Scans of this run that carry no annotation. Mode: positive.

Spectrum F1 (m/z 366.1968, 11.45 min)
366.1952:532 331.9456:51 279.0942:999 254.9000:22 203.0517:40 201.0475:39 88.1137:405

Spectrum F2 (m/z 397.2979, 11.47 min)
337.1812:82 337.1021:41 337.0360:285 336.9663:999 336.9292:82 336.9151:61 292.9937:152 276.9445:739 258.9379:286 232.9738:102 216.9385:33 128.9532:76 59.0621:34

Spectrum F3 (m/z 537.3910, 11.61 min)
537.3927:999 504.1190:24 504.1003:32 282.0525:63 282.0370:18 281.0488:57 147.0617:17

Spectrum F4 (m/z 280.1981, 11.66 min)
238.1552:207 220.0940:266 220.0557:186 220.0327:80 219.9699:80 219.0534:186 202.0542:64 202.0410:64 201.0497:51 160.9907:23 160.0358:601 160.0070:45 159.9989:272 159.0330:441 159.0073:68 158.9954:339 150.0258:351 149.0227:317 99.9777:206 98.9753:999 88.1151:67

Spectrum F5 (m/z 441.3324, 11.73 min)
441.3347:999 261.0218:340 201.0059:63 182.9966:60 158.9905:56 88.1117:312 59.0632:85

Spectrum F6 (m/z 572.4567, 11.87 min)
572.4647:999 414.2696:773 413.2649:232 102.1289:269 88.1113:107

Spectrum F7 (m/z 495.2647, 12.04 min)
495.2713:273 424.8796:48 413.2635:999 408.2288:35 344.9898:141 102.1303:35

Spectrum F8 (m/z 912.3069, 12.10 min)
912.3155:999 612.8775:65 611.8766:97 610.8696:142 609.8649:183 608.8583:199 607.8555:186

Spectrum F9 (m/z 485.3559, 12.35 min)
424.9871:999 102.1283:979 88.1128:227

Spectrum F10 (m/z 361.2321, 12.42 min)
361.2318:999 344.1562:31 326.1162:128 301.0316:78 301.0162:15 300.8847:113 278.9843:38 257.0021:27 256.9202:18 240.9872:83 240.9695:26 240.9064:39 222.9120:25 213.0133:25 180.9745:15 164.0822:36 163.0704:43 163.0587:22 128.9586:26 128.0454:32 120.9639:25 88.1153:16

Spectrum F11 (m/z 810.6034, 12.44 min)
810.5977:999 793.5240:41 793.4819:9 793.4004:12 751.5323:6 669.4745:32 625.5186:5 551.4993:7 537.4790:29 395.2032:8 291.2322:5 184.0736:117 125.0007:7

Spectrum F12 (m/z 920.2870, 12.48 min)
920.2994:999 615.8972:125 614.8937:143 613.8912:39

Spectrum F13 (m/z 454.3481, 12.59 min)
413.2688:999 263.0174:71 102.1265:22 88.1117:102

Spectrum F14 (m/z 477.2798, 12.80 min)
477.2847:999 433.0387:26 416.9695:104 269.0329:14 88.1118:16

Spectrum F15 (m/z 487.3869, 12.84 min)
426.9678:999 359.2195:229 88.1154:907

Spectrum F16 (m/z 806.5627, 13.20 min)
806.5695:999 747.4902:5 743.4582:130 721.4769:101 415.2758:5 184.0720:120 124.9998:6

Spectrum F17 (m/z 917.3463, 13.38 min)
917.3483:999 614.8953:27 613.8915:280 612.8863:509 611.8792:37

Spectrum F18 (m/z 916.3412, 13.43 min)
916.3411:999 613.8941:102 612.8845:277 611.8821:329 610.8765:27

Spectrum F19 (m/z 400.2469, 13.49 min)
400.2504:170 383.2799:999 271.1526:666 165.0904:50 121.0659:39 89.0588:25 88.1131:136

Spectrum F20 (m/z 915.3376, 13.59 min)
915.3329:999 613.8994:47 612.8856:164 611.8801:320 610.8709:263 609.8657:17

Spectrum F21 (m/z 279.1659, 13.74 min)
279.1633:160 219.0906:413 219.0537:478 219.0132:25 201.0448:169 177.0358:36 159.0323:999 158.9961:696 158.0062:38 149.0226:279 98.9753:817 88.1128:35

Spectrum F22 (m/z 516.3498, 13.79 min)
516.3514:999 499.3932:11 471.3463:84 471.3146:11 431.0407:11 359.2148:19 359.1943:54 359.1818:10 353.9218:19 277.2070:68 209.1159:15 147.0741:12 133.0815:12 102.1300:10 88.1128:48

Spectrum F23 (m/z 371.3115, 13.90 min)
371.3098:999 355.0751:488 266.9945:212 102.1287:131 88.1138:852 59.0624:797

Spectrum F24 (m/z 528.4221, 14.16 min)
528.4205:999 102.1296:114 88.1107:21

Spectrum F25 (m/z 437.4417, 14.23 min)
437.4459:999 392.2830:203 377.2490:331 377.1891:232 256.9608:984 88.1118:736

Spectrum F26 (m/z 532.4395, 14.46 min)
515.4117:607 515.3569:999 403.2330:341 359.2044:32 329.2138:154 321.2408:67 277.2153:168 233.1892:115 221.1376:28 209.1153:41 177.1121:65 165.0925:57 143.0152:109 133.0841:102 121.0634:35 89.0607:41 57.0735:21

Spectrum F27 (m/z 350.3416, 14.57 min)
350.3407:999 333.2885:23 333.0074:53 332.9594:23 315.9281:30 308.1593:36 267.1747:20 255.0000:13 254.9870:13 113.0593:18 112.0725:22 102.1297:13 98.9862:25 88.1123:76

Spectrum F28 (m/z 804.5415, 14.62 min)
804.5515:999 745.4769:65 744.4915:18 744.4521:90 719.4567:19 621.4868:134 414.2733:428 413.2686:349 301.1383:12 184.0745:15

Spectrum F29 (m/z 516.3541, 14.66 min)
516.3541:999 499.3394:13 471.3190:49 456.2372:84 381.3169:22 359.2125:64 330.2122:41 177.1065:15 133.0870:10 105.0361:6 89.0617:11 88.1094:24 73.0277:29

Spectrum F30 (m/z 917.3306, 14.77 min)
614.8956:35 613.8907:598 612.8867:999 611.8835:83

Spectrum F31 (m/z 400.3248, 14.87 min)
383.2784:999 339.9672:51 338.9695:24 271.1535:827 257.9703:25 209.1163:58 165.0906:84 133.0877:49 121.0644:104 89.0600:23 88.1124:247

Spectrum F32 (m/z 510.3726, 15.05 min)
365.1071:954 100.1113:999

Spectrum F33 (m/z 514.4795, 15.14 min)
514.4772:502 415.2119:69 413.2639:433 119.0831:56 100.1131:204 88.1133:999

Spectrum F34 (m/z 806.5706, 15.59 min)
806.5698:999 743.4517:153 721.4739:122 623.4980:6 184.0724:112

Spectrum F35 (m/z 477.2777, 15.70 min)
477.2825:999 356.9236:67

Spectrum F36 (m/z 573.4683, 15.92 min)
573.4702:999 453.1875:38 415.2648:36 59.0653:136

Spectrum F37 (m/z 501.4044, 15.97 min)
501.4012:999 413.2696:161 102.1242:20 88.1145:112

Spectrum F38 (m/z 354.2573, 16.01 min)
271.9800:439 207.0965:766 186.9924:121 88.1123:999

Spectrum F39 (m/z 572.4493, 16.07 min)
572.4430:999 414.2709:746 413.2596:124 102.1293:82 88.1131:76

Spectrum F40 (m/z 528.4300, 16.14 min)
528.4243:999 102.1283:137 88.1112:31

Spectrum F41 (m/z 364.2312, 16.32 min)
364.2303:999 243.9560:136 183.9493:39 88.1105:109

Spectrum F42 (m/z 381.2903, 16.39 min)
320.9851:90 320.9485:588 320.9232:362 299.0035:87 260.9555:999 103.1319:77 102.1257:26

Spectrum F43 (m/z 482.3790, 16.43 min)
482.3837:999 100.1141:56

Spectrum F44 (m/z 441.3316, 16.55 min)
380.9494:110 261.0274:999 88.1151:264

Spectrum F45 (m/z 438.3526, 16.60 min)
317.8941:999 256.9640:299 100.1111:373 88.1085:526

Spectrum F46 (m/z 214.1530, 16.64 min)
214.1541:999 197.1621:192 197.1286:335 172.1481:134 155.0829:383 127.0850:442 127.0363:346

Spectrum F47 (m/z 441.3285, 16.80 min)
380.9533:603 261.0319:999 88.1131:116

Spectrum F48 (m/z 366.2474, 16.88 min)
366.2509:179 306.1529:37 283.1745:29 279.0914:999 204.0518:61 203.0512:48 201.0456:72 149.0199:21 88.1122:269

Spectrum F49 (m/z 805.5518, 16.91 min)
805.5598:999 746.4937:24 746.4648:12 745.4875:85 743.4573:73 622.4953:95 415.2870:91 415.2684:141 414.2818:118 414.2679:190 413.2631:195 143.1577:5

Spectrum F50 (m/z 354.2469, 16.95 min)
207.1022:471 107.9643:170 88.1114:999

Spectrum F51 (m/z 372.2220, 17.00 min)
372.2256:999 355.1931:438 355.1075:202 327.2044:291 89.0580:34 88.1127:67 59.0629:14

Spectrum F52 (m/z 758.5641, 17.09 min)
758.5699:999 281.0529:6 184.0732:160

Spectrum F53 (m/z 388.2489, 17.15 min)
388.2489:557 371.3190:908 371.2918:363 371.2231:999 327.9260:341 88.1125:44

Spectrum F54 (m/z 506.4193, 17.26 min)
447.1747:70 446.1351:280 116.1434:999 88.1136:311 59.0620:102

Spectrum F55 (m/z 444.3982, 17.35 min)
427.3806:114 427.3057:999 315.1801:554 277.2152:63 233.1895:34 209.1153:46 185.1195:28 165.0902:60 133.0855:55 121.0636:59 89.0619:38

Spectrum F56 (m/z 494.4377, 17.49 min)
103.1314:381 102.1278:999 88.1115:72

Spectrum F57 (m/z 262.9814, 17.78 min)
262.9823:999 203.1121:492 203.0743:255 143.0547:376 143.0175:81 132.1363:269 104.9926:265 101.0085:37 82.9968:11

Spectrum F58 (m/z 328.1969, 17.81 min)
311.2290:84 311.1705:565 311.1536:209 283.1826:999 283.1637:440 251.9936:75 251.0005:56 239.1442:73 223.9442:53 205.1023:136 174.9903:236 133.0873:137 98.9843:295 89.0630:45 88.1138:123 73.0294:41

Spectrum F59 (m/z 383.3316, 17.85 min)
296.1620:298 284.8750:293 284.1512:584 271.1504:999 218.9179:641 165.0858:223 143.1525:104 130.9303:496 101.1064:174 88.1145:163

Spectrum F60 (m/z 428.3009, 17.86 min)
428.2996:999 367.9948:84 299.1352:51 271.1594:169 271.1478:80 165.0881:31 121.0653:48 102.1292:177 100.1156:107 88.1165:46

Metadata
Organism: Rattus norvegicus
Strain: high capacity runner (HCR)
Method: positive mode
Material: isolated skeletal muscle mitochondria (gastrocnemius)
Treatment: 10 minutes exercise
Data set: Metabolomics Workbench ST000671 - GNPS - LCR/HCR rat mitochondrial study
